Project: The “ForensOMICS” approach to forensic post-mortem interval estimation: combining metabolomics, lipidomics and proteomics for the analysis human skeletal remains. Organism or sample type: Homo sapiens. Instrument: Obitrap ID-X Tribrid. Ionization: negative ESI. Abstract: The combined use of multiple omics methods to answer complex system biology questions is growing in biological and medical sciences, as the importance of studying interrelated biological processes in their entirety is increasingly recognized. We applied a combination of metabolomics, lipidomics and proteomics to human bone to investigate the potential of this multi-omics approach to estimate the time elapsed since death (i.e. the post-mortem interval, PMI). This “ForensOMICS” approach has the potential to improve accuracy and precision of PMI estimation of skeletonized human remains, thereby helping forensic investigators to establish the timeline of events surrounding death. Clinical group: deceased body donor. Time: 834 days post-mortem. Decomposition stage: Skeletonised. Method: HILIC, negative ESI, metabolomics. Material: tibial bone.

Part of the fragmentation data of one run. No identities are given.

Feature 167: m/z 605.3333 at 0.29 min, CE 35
mz_values <- c(100.933, 112.985, 115.920, 140.060, 158.975, 197.247, 228.212, 230.039, 265.765, 583.989)
intensity_values <- c(100, 25, 25, 18, 83, 23, 26, 26, 25, 23)

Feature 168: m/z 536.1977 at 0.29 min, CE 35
mz_values <- c(100.933, 208.007, 235.931, 336.367, 358.097, 490.193)
intensity_values <- c(100, 63, 64, 73, 92, 95)

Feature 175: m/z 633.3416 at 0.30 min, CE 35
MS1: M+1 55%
mz_values <- c(92.902, 107.055, 148.904, 541.523, 584.115)
intensity_values <- c(82, 79, 85, 100, 96)

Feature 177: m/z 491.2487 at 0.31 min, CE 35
mz_values <- c(100.933, 115.920, 158.975, 199.022, 202.847, 236.037, 320.309, 331.266, 386.180, 445.963)
intensity_values <- c(89, 57, 100, 8, 8, 7, 9, 9, 9, 8)

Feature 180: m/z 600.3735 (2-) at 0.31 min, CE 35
mz_values <- c(113.899, 125.820, 147.248, 147.290, 147.299, 147.308, 147.318, 147.327, 153.587, 173.405, 203.588, 210.763, 222.644, 237.290, 253.365, 287.469, 304.019, 429.111, 498.133, 554.368, 704.264)
intensity_values <- c(8, 15, 10, 14, 22, 46, 28, 21, 12, 100, 12, 13, 13, 13, 15, 14, 16, 14, 16, 27, 16)

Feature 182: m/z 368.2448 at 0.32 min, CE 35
mz_values <- c(70.037, 191.184, 224.076, 264.034, 268.066, 296.097, 312.074, 324.092, 335.034)
intensity_values <- c(16, 19, 100, 25, 39, 48, 20, 95, 17)

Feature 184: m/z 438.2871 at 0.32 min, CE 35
mz_values <- c(124.839, 170.988, 184.129, 184.858)
intensity_values <- c(83, 89, 81, 100)

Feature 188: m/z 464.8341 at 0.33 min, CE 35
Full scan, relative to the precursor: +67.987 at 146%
mz_values <- c(73.964, 75.951, 83.079, 89.124, 245.974, 258.152, 260.872, 328.859, 333.943, 396.848, 445.148, 463.144)
intensity_values <- c(14, 13, 14, 14, 13, 14, 100, 58, 14, 16, 16, 13)

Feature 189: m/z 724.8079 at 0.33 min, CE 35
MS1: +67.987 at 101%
mz_values <- c(112.986, 162.797, 189.205, 241.942, 248.900, 272.708, 286.686, 316.887, 384.875, 507.499, 584.820)
intensity_values <- c(65, 44, 46, 50, 85, 53, 51, 100, 80, 52, 48)

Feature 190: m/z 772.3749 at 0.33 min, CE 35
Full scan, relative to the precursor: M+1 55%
mz_values <- c(86.894, 100.933, 103.849, 115.847, 118.087, 158.974, 190.877, 202.017, 234.735, 275.966, 307.285, 466.772, 471.359, 594.381, 595.324, 650.426)
intensity_values <- c(36, 61, 44, 40, 49, 100, 71, 63, 63, 68, 69, 75, 71, 73, 73, 70)

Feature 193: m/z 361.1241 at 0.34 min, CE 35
mz_values <- c(61.988, 84.909, 87.950, 105.905, 106.951, 114.919, 133.104, 205.151)
intensity_values <- c(100, 7, 6, 5, 5, 5, 6, 7)

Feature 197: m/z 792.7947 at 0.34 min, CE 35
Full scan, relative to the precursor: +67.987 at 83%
mz_values <- c(112.853, 157.061, 209.195, 225.287, 247.207, 248.899, 281.293, 625.280)
intensity_values <- c(27, 37, 38, 36, 41, 100, 46, 57)

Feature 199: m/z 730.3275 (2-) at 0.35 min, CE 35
mz_values <- c(136.505, 150.568, 152.364, 158.974, 163.658, 170.699, 172.504, 173.403, 173.412, 187.745, 197.469, 201.605, 204.697, 219.348, 220.563, 227.795, 234.004, 237.644, 244.834, 265.761, 273.563, 348.473, 400.617, 462.284, 552.336, 594.380, 684.435, 1342.607)
intensity_values <- c(12, 8, 11, 21, 9, 10, 10, 100, 16, 9, 11, 10, 10, 11, 11, 10, 14, 11, 11, 11, 11, 13, 13, 14, 29, 22, 27, 13)

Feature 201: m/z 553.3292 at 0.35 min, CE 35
mz_values <- c(100.933, 142.889, 158.975, 257.930, 268.200, 269.029, 472.452, 509.962)
intensity_values <- c(100, 50, 79, 51, 50, 51, 58, 59)

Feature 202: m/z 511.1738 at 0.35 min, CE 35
mz_values <- c(80.876, 102.956, 112.985, 172.000, 185.143, 238.930, 258.171, 260.881, 278.930, 328.867, 333.072, 374.847, 393.001, 465.169)
intensity_values <- c(29, 100, 27, 29, 27, 39, 27, 44, 29, 37, 95, 37, 27, 85)

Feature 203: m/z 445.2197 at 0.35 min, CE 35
mz_values <- c(67.976, 68.995, 86.928, 104.953, 112.985, 140.886, 147.185, 149.125, 183.095, 276.852, 345.752)
intensity_values <- c(4, 34, 4, 8, 100, 5, 5, 4, 4, 5, 4)

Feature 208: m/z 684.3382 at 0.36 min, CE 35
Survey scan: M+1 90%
mz_values <- c(112.985, 189.107, 191.914, 267.226, 385.900, 469.850, 506.325, 634.163)
intensity_values <- c(100, 40, 36, 45, 46, 43, 49, 43)

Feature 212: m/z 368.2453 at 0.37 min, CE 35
mz_values <- c(109.093, 128.966, 174.914, 183.050, 199.045, 224.076, 240.234, 251.998, 296.097, 324.092, 340.728)
intensity_values <- c(20, 20, 22, 26, 30, 69, 19, 28, 44, 100, 22)

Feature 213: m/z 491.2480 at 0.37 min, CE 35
mz_values <- c(100.933, 115.920, 123.916, 128.113, 142.884, 158.975, 192.098, 331.265, 411.107, 445.352, 446.087)
intensity_values <- c(97, 60, 9, 10, 9, 100, 10, 14, 9, 15, 9)

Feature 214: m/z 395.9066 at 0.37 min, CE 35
mz_values <- c(131.082, 136.159, 191.945, 217.981, 259.970, 275.218)
intensity_values <- c(35, 38, 100, 45, 69, 42)

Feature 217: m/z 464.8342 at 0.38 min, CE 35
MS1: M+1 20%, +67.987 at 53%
mz_values <- c(98.940, 126.997, 174.047, 192.927, 198.981, 225.024, 260.872, 309.080, 328.858, 396.847)
intensity_values <- c(16, 18, 19, 21, 20, 19, 100, 19, 45, 26)

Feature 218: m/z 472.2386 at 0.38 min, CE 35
mz_values <- c(67.560, 71.221, 78.830, 81.067, 91.599, 100.811, 103.251, 125.476, 151.228, 160.302, 173.405, 180.370, 247.586, 281.491, 412.609)
intensity_values <- c(8, 9, 9, 9, 9, 8, 8, 11, 9, 9, 100, 11, 11, 9, 10)

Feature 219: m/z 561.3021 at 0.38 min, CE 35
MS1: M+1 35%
mz_values <- c(107.082, 155.824, 187.038, 227.089, 270.826, 464.430)
intensity_values <- c(92, 100, 82, 100, 86, 82)

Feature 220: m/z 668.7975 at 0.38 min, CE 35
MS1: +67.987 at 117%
mz_values <- c(123.951, 165.175, 216.110, 260.872, 284.272, 639.211)
intensity_values <- c(46, 46, 45, 100, 47, 63)

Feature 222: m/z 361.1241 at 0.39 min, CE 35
mz_values <- c(61.988, 62.889, 69.934, 72.987, 101.995, 107.048, 115.157, 179.231, 182.076, 190.847, 224.066, 273.694, 273.992, 340.317)
intensity_values <- c(100, 5, 5, 6, 6, 5, 6, 6, 6, 6, 5, 6, 5, 5)

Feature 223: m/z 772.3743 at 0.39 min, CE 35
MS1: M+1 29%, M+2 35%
mz_values <- c(100.933, 103.009, 106.065, 109.861, 115.920, 158.975, 160.127, 174.065, 181.801, 191.924, 226.811, 274.337, 305.709, 317.048, 462.286, 505.338, 584.918, 670.833, 706.661)
intensity_values <- c(62, 37, 31, 34, 55, 100, 52, 50, 53, 50, 49, 60, 55, 58, 69, 60, 55, 65, 67)

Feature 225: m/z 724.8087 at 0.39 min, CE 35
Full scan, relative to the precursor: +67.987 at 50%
mz_values <- c(112.986, 161.012, 176.981, 223.126, 248.900, 316.887, 322.087, 384.874, 452.863, 462.510, 520.850, 525.585)
intensity_values <- c(100, 58, 61, 56, 90, 76, 73, 75, 77, 66, 60, 61)

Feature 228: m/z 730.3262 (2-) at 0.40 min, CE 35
mz_values <- c(125.412, 127.649, 146.056, 146.953, 149.965, 158.975, 161.373, 173.404, 174.521, 273.312, 296.312, 320.882, 335.733, 369.821, 552.336, 684.431, 800.156, 1063.684, 1173.749, 1406.193)
intensity_values <- c(8, 6, 8, 7, 8, 18, 7, 100, 7, 10, 8, 8, 9, 9, 19, 14, 9, 9, 11, 10)

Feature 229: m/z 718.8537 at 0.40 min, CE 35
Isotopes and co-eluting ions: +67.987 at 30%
mz_values <- c(85.076, 174.956, 240.004, 242.944, 272.937, 279.943, 295.301, 310.871, 492.310, 568.517, 576.345, 663.179, 663.743)
intensity_values <- c(62, 100, 63, 93, 55, 59, 64, 83, 79, 61, 61, 77, 61)

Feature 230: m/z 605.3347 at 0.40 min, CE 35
mz_values <- c(83.992, 100.933, 109.006, 115.920, 140.886, 158.975, 159.184, 170.055, 246.992, 248.900, 304.880, 336.152, 359.323, 372.912, 393.090)
intensity_values <- c(25, 100, 25, 52, 25, 83, 28, 27, 26, 39, 27, 35, 28, 34, 32)

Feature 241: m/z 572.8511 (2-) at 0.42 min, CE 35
mz_values <- c(130.888, 140.285, 144.270, 146.478, 147.283, 147.291, 147.299, 147.310, 147.319, 147.329, 147.338, 163.228, 164.927, 173.406, 210.311, 227.084, 232.950, 263.084, 321.830, 337.089, 368.889, 432.127, 452.374, 480.397, 526.340, 658.904, 805.066, 870.875)
intensity_values <- c(11, 11, 11, 12, 11, 20, 21, 49, 26, 19, 16, 13, 18, 100, 13, 16, 15, 16, 16, 14, 21, 15, 13, 14, 20, 14, 16, 14)

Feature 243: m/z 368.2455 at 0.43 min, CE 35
mz_values <- c(224.076, 296.098, 307.758, 318.918, 324.092)
intensity_values <- c(99, 79, 30, 32, 100)

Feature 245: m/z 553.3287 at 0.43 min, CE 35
mz_values <- c(100.933, 158.975, 186.843, 266.926, 338.117, 376.907, 418.097, 428.925)
intensity_values <- c(72, 100, 33, 34, 36, 38, 38, 40)

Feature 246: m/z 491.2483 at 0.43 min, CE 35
mz_values <- c(88.125, 100.933, 115.920, 158.975, 331.267, 344.766, 358.186, 409.819, 419.798, 445.351)
intensity_values <- c(8, 100, 48, 69, 11, 7, 8, 8, 9, 18)

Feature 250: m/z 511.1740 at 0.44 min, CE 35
mz_values <- c(102.956, 112.985, 158.975, 206.084, 228.014, 238.930, 260.881, 262.868, 286.052, 306.917, 315.063, 329.221, 333.072, 465.169, 471.738)
intensity_values <- c(54, 23, 26, 21, 21, 20, 20, 17, 17, 18, 21, 17, 100, 59, 21)

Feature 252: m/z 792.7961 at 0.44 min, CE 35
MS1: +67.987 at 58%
mz_values <- c(89.872, 97.928, 98.114, 108.970, 116.158, 147.093, 160.026, 169.000, 188.064, 199.790, 235.114, 248.898, 295.160, 334.280, 393.051, 484.271, 543.776)
intensity_values <- c(34, 45, 51, 46, 52, 60, 66, 70, 65, 82, 84, 100, 75, 76, 87, 85, 85)

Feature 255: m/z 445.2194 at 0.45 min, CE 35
mz_values <- c(68.893, 68.995, 94.028, 98.028, 112.985, 169.208)
intensity_values <- c(5, 27, 4, 4, 100, 4)

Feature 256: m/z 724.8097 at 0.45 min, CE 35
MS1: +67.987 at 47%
mz_values <- c(112.858, 168.094, 244.948, 248.899, 275.949, 316.887, 317.983, 341.083, 384.875, 452.865, 510.309, 520.855, 573.812, 603.388)
intensity_values <- c(40, 51, 40, 100, 41, 86, 49, 44, 59, 77, 42, 47, 42, 45)

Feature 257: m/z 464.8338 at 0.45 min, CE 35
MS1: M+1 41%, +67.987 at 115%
mz_values <- c(106.879, 174.022, 196.948, 260.872, 296.726, 328.857, 396.849)
intensity_values <- c(18, 20, 18, 100, 20, 28, 28)

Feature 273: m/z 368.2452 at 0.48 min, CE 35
mz_values <- c(64.955, 66.905, 72.096, 115.136, 142.927, 199.045, 205.116, 224.076, 230.768, 270.975, 296.098, 324.092, 362.409)
intensity_values <- c(17, 17, 15, 20, 20, 22, 17, 47, 16, 19, 40, 100, 16)

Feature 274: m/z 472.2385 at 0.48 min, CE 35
mz_values <- c(82.918, 99.958, 117.025, 161.947, 245.184)
intensity_values <- c(78, 71, 77, 86, 100)

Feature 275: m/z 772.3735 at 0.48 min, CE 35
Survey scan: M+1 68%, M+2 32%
mz_values <- c(100.933, 115.920, 123.038, 131.055, 137.108, 158.975, 159.176, 290.329, 290.991, 314.191, 330.946, 335.653, 456.853, 553.052, 571.269, 637.942)
intensity_values <- c(61, 67, 54, 56, 57, 85, 68, 73, 95, 80, 74, 76, 89, 79, 100, 76)

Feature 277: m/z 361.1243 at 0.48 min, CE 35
mz_values <- c(61.988, 68.914, 70.082, 110.906, 122.074, 124.081, 181.781, 214.204, 335.698)
intensity_values <- c(100, 6, 5, 5, 5, 6, 6, 5, 6)

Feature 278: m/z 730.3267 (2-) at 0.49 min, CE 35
mz_values <- c(137.573, 158.975, 173.406, 192.809, 223.081, 238.450, 245.209, 254.824, 278.251, 321.367, 324.098, 384.862, 512.608, 539.525, 552.335, 684.429, 892.214, 1093.917)
intensity_values <- c(5, 13, 100, 7, 6, 8, 6, 8, 8, 8, 7, 8, 8, 8, 19, 18, 9, 9)

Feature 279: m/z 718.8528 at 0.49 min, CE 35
mz_values <- c(88.938, 98.121, 113.949, 141.143, 174.956, 227.897, 248.289, 310.871, 406.924, 458.131, 467.072, 582.289)
intensity_values <- c(49, 60, 51, 54, 100, 53, 52, 96, 57, 60, 65, 66)

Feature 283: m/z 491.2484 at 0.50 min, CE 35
mz_values <- c(88.119, 100.933, 115.920, 158.975, 159.920, 273.952, 351.397)
intensity_values <- c(8, 100, 55, 78, 8, 8, 10)

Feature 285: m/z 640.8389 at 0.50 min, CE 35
mz_values <- c(112.985, 164.927, 173.403, 173.413, 177.921, 179.742, 192.713, 195.461, 332.539)
intensity_values <- c(13, 12, 100, 25, 12, 10, 10, 9, 9)

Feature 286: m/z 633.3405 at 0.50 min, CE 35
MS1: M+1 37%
mz_values <- c(93.894, 147.101, 316.098, 579.908)
intensity_values <- c(81, 99, 97, 100)

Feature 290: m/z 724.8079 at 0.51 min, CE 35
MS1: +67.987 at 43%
mz_values <- c(248.884, 248.900, 266.245, 276.721, 384.877, 413.189, 452.862, 638.513)
intensity_values <- c(42, 100, 52, 47, 53, 67, 51, 63)

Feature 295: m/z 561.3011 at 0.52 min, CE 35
mz_values <- c(82.432, 83.383, 112.985, 113.491, 173.400, 173.410, 223.635, 225.529, 249.865, 250.699, 315.944)
intensity_values <- c(11, 11, 21, 12, 28, 100, 10, 10, 10, 14, 10)

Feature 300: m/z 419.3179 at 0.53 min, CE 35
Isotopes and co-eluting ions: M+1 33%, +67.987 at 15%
mz_values <- c(89.024, 94.092, 104.129, 158.975, 187.130, 245.982, 280.869, 287.847, 375.273)
intensity_values <- c(100, 21, 17, 22, 21, 19, 20, 19, 29)
